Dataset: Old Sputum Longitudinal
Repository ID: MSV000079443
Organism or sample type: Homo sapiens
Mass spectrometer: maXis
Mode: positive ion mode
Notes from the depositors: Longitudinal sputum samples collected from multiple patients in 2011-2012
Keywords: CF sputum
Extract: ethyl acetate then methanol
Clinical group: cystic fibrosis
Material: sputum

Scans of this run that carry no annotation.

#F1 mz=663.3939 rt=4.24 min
69.0609  42.4, 126.0445  39.1,
136.0702  99.3, 160.1012  39.7,
173.1228  100.0, 201.1196  36.4,
295.0322  36.4, 300.1736  39.1,
385.1772  40.4, 428.1312  37.1,
428.2926  67.5, 437.1955  86.1,
443.7454  47.0, 445.2279  41.7,
459.1659  37.1, 576.2161  48.3,
591.3315  44.4, 610.3181  39.7

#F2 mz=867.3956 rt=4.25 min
126.0265  11.5, 133.0824  14.4,
152.9918  11.3, 161.0464  14.4,
171.0856  11.8, 203.1403  11.3,
292.9577  11.5, 302.1585  10.9,
368.2069  11.1, 387.1942  13.7,
425.2333  11.1, 453.1644  100.0,
454.1664  38.8, 455.1621  17.0,
474.2900  10.7, 501.2400  13.5,
530.2945  12.6, 623.8141  12.6

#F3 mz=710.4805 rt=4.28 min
107.9648  12.9, 120.0725  23.3,
133.0918  16.8, 218.1715  12.2,
223.0919  14.7, 229.1133  15.4,
288.9166  16.1, 292.1790  14.7,
296.2571  13.1, 298.1332  15.7,
435.7811  14.1, 437.1923  100.0,
437.2775  14.1, 438.1947  33.0,
439.1925  27.2, 450.6962  13.1,
453.1663  14.5, 570.1292  12.4

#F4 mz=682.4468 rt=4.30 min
210.0524  11.0, 227.0198  11.4,
250.1223  13.2, 264.1360  11.0,
298.1230  11.9, 345.1513  11.4,
395.0920  11.0, 430.1841  11.0,
437.1932  100.0, 437.2501  12.5,
438.1986  35.2, 439.1909  11.6,
487.2645  14.5, 516.2559  13.4,
572.6689  14.5, 618.2922  12.1,
645.3353  11.2, 656.3492  12.1

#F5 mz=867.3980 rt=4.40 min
195.1863  9.5, 268.2939  9.1,
284.1944  9.5, 340.6854  11.2,
381.1967  9.6, 408.0885  11.2,
437.1853  14.7, 438.2176  9.6,
453.0927  10.2, 453.1671  100.0,
454.1682  33.3, 454.2043  10.7,
544.8015  8.4, 636.3542  9.6,
640.8337  11.6, 642.3859  8.6,
780.1808  9.1, 867.3975  12.6

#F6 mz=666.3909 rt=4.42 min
136.0654  67.1, 138.0559  75.6,
170.1370  64.7, 183.0827  70.7,
233.1363  67.1, 246.0815  100.0,
277.1050  63.5, 326.2372  62.2,
359.1768  69.5, 437.1932  92.7,
472.2525  92.7, 474.2639  63.5,
533.2352  69.5, 554.2968  68.3,
565.2665  63.5, 571.3202  92.7,
593.3084  90.2, 601.8584  76.8

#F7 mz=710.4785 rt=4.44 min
141.0551  5.0, 141.0953  4.5,
158.0834  4.6, 166.0974  5.7,
183.0856  4.8, 226.0283  5.6,
235.1183  4.6, 341.3432  5.5,
375.7703  5.2, 387.6683  6.9,
401.1492  5.1, 436.8860  4.7,
437.1909  100.0, 438.1954  38.6,
439.1928  12.7, 440.3862  4.8,
562.9023  4.9, 602.7672  5.9

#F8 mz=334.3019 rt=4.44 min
102.0867  13.1, 132.0944  26.1,
133.0940  12.8, 185.2077  16.5,
207.0296  13.3, 211.9653  16.0,
228.2301  33.1, 229.2312  13.1,
252.1239  17.1, 259.8686  16.0,
261.9189  13.1, 271.8119  16.5,
272.2539  100.0, 273.2566  32.0,
290.8912  14.7, 296.1506  16.5,
297.9028  16.5, 316.2886  14.1

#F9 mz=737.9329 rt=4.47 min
182.0802  25.7, 184.0642  25.7,
206.8407  34.2, 227.1724  29.7,
302.2349  29.7, 321.2260  25.7,
323.2188  32.2, 401.2289  30.2,
437.1899  100.0, 438.1930  35.2,
439.2513  28.7, 456.9940  29.7,
598.2087  31.7, 606.2255  36.1,
655.1409  26.7, 658.8738  28.2,
663.8651  31.7, 674.0767  25.7

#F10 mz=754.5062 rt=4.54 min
131.1116  35.1, 177.0842  30.4,
183.1399  25.7, 184.0646  25.7,
277.0994  26.2, 278.8907  28.8,
329.1050  27.2, 340.2805  100.0,
341.2891  58.1, 398.7152  32.5,
404.2324  25.7, 437.1890  42.9,
438.1966  46.6, 516.8125  27.8,
582.8602  30.9, 619.5549  26.2,
642.4482  37.7, 750.4141  29.3

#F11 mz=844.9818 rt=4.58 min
173.1350  32.8, 187.1001  30.5,
233.1096  29.3, 286.1773  33.9,
437.1930  100.0, 484.2742  29.3,
588.2905  31.6, 614.3066  29.9,
616.3201  30.5, 658.3605  30.5,
660.4079  28.7, 663.2998  33.9,
663.3613  33.9, 663.8770  35.1,
728.9136  48.3, 729.4139  57.5,
729.9324  29.3, 837.4550  28.7

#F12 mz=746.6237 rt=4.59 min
106.0037  12.0, 114.9568  11.1,
136.0694  10.6, 146.9740  10.6,
184.0684  100.0, 185.0679  19.2,
187.1382  11.3, 243.1289  11.5,
319.1846  12.0, 437.1838  21.3,
439.2062  10.9, 444.1945  10.4,
453.1708  11.3, 542.2516  12.0,
565.3511  10.9, 643.1439  12.2,
725.3546  10.9, 731.7611  14.0
